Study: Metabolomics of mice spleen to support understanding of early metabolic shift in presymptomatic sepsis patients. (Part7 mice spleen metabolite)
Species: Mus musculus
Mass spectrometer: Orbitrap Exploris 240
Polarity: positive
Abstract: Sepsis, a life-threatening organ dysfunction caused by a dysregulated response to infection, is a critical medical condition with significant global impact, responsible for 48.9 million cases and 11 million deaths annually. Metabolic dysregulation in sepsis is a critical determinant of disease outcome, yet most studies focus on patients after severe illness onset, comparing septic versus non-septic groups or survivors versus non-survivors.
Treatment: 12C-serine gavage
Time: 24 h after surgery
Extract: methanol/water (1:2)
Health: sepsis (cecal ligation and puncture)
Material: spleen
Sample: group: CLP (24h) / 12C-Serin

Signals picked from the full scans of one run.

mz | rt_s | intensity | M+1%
141.091 | 423 | 2.5e5 | -
788.409 | 424 | 2.2e6 | 53
788.158 | 424 | 1.3e6 | 144
467.301 | 424 | 8.0e5 | 49
720.646 | 424 | 4.2e5 | -
453.344 | 424 | 3.9e5 | -
720.898 | 424 | 3.3e5 | -
588.321 | 424 | 1.1e6 | 103
630.929 | 424 | 6.8e5 | -
311.142 | 424 | 5.7e5 | -
631.129 | 424 | 5.2e5 | -
325.222 | 424 | 4.6e5 | -
631.330 | 424 | 3.3e5 | -
630.728 | 424 | 3.2e5 | -
769.152 | 425 | 2.3e6 | 10
769.334 | 425 | 2.1e6 | 36
769.061 | 425 | 1.6e6 | -
846.167 | 425 | 1.4e6 | 14
769.425 | 425 | 1.3e6 | 66
845.766 | 425 | 1.2e6 | 124
768.970 | 425 | 1.2e6 | -
489.315 | 425 | 1.0e6 | 43
705.140 | 425 | 8.6e5 | -
705.056 | 425 | 7.3e5 | 77
769.607 | 425 | 6.5e5 | -
845.666 | 425 | 6.2e5 | 42
768.878 | 425 | 5.6e5 | -
819.048 | 425 | 5.3e5 | -
940.184 | 425 | 5.0e5 | -
484.313 | 425 | 5.0e5 | -
358.270 | 425 | 4.7e5 | -
704.973 | 425 | 4.4e5 | 197
819.148 | 425 | 4.4e5 | -
774.054 | 425 | 4.1e5 | -
851.359 | 425 | 3.8e5 | -
770.880 | 425 | 3.6e5 | -
769.698 | 425 | 3.5e5 | -
744.681 | 425 | 3.3e5 | -
705.558 | 425 | 3.2e5 | -
506.295 | 425 | 3.2e5 | -
851.259 | 425 | 3.2e5 | -
773.963 | 425 | 3.1e5 | -
705.474 | 425 | 3.1e5 | -
819.448 | 425 | 2.8e5 | -
443.743 | 425 | 2.7e5 | -
851.459 | 425 | 2.6e5 | -
846.567 | 425 | 2.5e5 | -
281.184 | 426 | 2.2e6 | 14
846.067 | 426 | 2.1e6 | -
845.966 | 426 | 2.1e6 | -
769.243 | 426 | 1.9e6 | 23
845.866 | 426 | 1.9e6 | 51
769.516 | 426 | 9.2e5 | 78
705.224 | 426 | 7.8e5 | -
88.022 | 426 | 7.7e5 | -
770.609 | 426 | 7.3e5 | -
939.851 | 426 | 6.8e5 | -
818.947 | 426 | 6.2e5 | -
939.739 | 426 | 6.1e5 | 102
819.247 | 426 | 6.1e5 | -
846.467 | 426 | 5.6e5 | -
706.392 | 426 | 5.0e5 | -
847.268 | 426 | 5.0e5 | 82
847.368 | 426 | 5.0e5 | 71
847.469 | 426 | 4.9e5 | 49
939.628 | 426 | 4.5e5 | 161
806.168 | 426 | 4.3e5 | -
706.308 | 426 | 4.3e5 | -
770.790 | 426 | 4.2e5 | -
600.280 | 426 | 4.1e5 | 48
578.298 | 426 | 4.1e5 | -
771.059 | 426 | 4.0e5 | -
167.107 | 426 | 3.7e5 | -
285.131 | 426 | 3.7e5 | -
806.418 | 426 | 3.5e5 | -
774.235 | 426 | 3.5e5 | 67
818.848 | 426 | 3.3e5 | 126
770.969 | 426 | 3.2e5 | -
744.772 | 426 | 2.7e5 | -
909.718 | 426 | 2.5e5 | 88
706.559 | 426 | 2.5e5 | 82
909.942 | 426 | 2.4e5 | -
511.328 | 427 | 8.4e5 | 52
245.138 | 427 | 3.7e5 | -
770.700 | 427 | 3.6e5 | -
847.567 | 427 | 3.4e5 | 83
774.145 | 427 | 3.4e5 | -
772.605 | 427 | 3.2e5 | -
772.514 | 427 | 2.7e5 | -
163.977 | 427 | 2.7e5 | -
910.163 | 427 | 2.6e5 | -
344.254 | 427 | 2.3e6 | 18
241.204 | 427 | 2.2e6 | 33
366.236 | 427 | 8.9e5 | -
306.155 | 427 | 2.6e5 | -
533.341 | 428 | 7.3e5 | 62
280.238 | 428 | 5.8e5 | -
213.160 | 428 | 3.8e5 | -
852.943 | 428 | 3.7e5 | -
852.693 | 428 | 3.1e5 | 67
555.354 | 428 | 9.9e5 | 51
229.227 | 428 | 8.8e5 | -
219.138 | 428 | 8.3e5 | -
373.090 | 428 | 7.4e5 | -
366.176 | 428 | 6.8e5 | -
627.688 | 428 | 5.9e5 | 113
335.134 | 428 | 5.5e5 | -
229.143 | 428 | 4.9e5 | -
301.162 | 428 | 4.5e5 | -
796.960 | 428 | 3.3e5 | -
658.882 | 428 | 3.1e5 | 87
780.692 | 428 | 2.8e5 | -
269.136 | 428 | 2.7e5 | -
626.393 | 428 | 2.6e5 | -
277.141 | 428 | 2.6e5 | -
768.058 | 428 | 2.5e5 | -
768.393 | 429 | 6.4e5 | -
552.843 | 429 | 5.9e5 | 67
922.070 | 429 | 5.4e5 | -
768.226 | 429 | 5.0e5 | 130
921.869 | 429 | 5.0e5 | -
332.197 | 429 | 4.7e5 | -
241.141 | 429 | 4.5e5 | -
921.669 | 429 | 4.0e5 | -
169.122 | 429 | 3.8e5 | -
922.271 | 429 | 3.4e5 | -
753.887 | 429 | 3.2e5 | -
186.149 | 429 | 2.9e5 | -
514.360 | 430 | 8.4e5 | -
577.367 | 430 | 7.3e5 | 52
223.130 | 430 | 6.3e5 | -
107.086 | 430 | 5.5e5 | -
830.356 | 430 | 4.4e5 | -
614.838 | 430 | 4.2e5 | -
321.131 | 430 | 3.8e5 | -
830.255 | 430 | 3.3e5 | 65
168.138 | 430 | 2.6e5 | -
754.054 | 430 | 2.5e5 | -
599.380 | 430 | 5.6e5 | 79
378.238 | 430 | 3.9e5 | -
830.454 | 430 | 3.2e5 | -
686.036 | 430 | 2.7e5 | 126
191.104 | 430 | 2.5e5 | -
805.682 | 431 | 3.1e5 | -
621.393 | 432 | 4.4e5 | -
472.302 | 433 | 8.3e5 | 61
273.167 | 433 | 5.4e5 | -
643.407 | 433 | 4.1e5 | -
117.091 | 433 | 3.7e5 | -
207.159 | 433 | 2.9e5 | -
331.142 | 433 | 6.8e5 | -
665.419 | 433 | 3.8e5 | 61
233.115 | 433 | 3.7e5 | -
101.060 | 434 | 3.9e5 | -
332.197 | 434 | 2.0e6 | -
155.047 | 434 | 1.6e6 | -
177.112 | 434 | 1.2e6 | -
103.039 | 434 | 1.2e6 | -
327.170 | 434 | 1.0e6 | -
199.094 | 434 | 9.5e5 | -
354.179 | 434 | 8.8e5 | -
127.015 | 434 | 7.5e5 | -
121.049 | 434 | 5.1e5 | -
366.181 | 435 | 4.7e5 | -
88.022 | 436 | 1.1e6 | -
179.107 | 436 | 9.7e5 | -
613.428 | 436 | 6.7e5 | -
179.961 | 436 | 6.5e5 | -
181.071 | 436 | 4.2e5 | -
163.061 | 436 | 4.1e5 | -
189.037 | 436 | 3.6e5 | -
133.065 | 436 | 3.1e5 | -
211.094 | 436 | 1.0e6 | -
223.130 | 436 | 9.5e5 | -
151.112 | 436 | 9.5e5 | -
133.101 | 436 | 7.9e5 | -
189.112 | 436 | 5.9e5 | -
202.144 | 436 | 5.7e5 | -
171.102 | 436 | 5.6e5 | -
93.070 | 436 | 5.3e5 | -
183.102 | 436 | 4.4e5 | -
125.096 | 436 | 2.5e5 | -
231.207 | 437 | 2.2e6 | -
725.379 | 437 | 7.0e5 | 92
225.043 | 437 | 5.8e5 | -
203.128 | 437 | 5.7e5 | -
123.117 | 437 | 5.0e5 | -
842.252 | 437 | 4.9e5 | -
651.871 | 437 | 4.8e5 | -
367.238 | 438 | 2.4e6 | 24
841.852 | 438 | 3.7e5 | -
195.138 | 438 | 3.3e5 | -
204.105 | 438 | 1.1e6 | -
452.241 | 438 | 4.1e5 | -
891.691 | 438 | 3.8e5 | -
891.439 | 438 | 2.5e5 | -
101.096 | 439 | 1.9e6 | -
172.133 | 439 | 1.6e6 | -
227.125 | 439 | 1.6e6 | -
185.115 | 439 | 1.2e6 | -
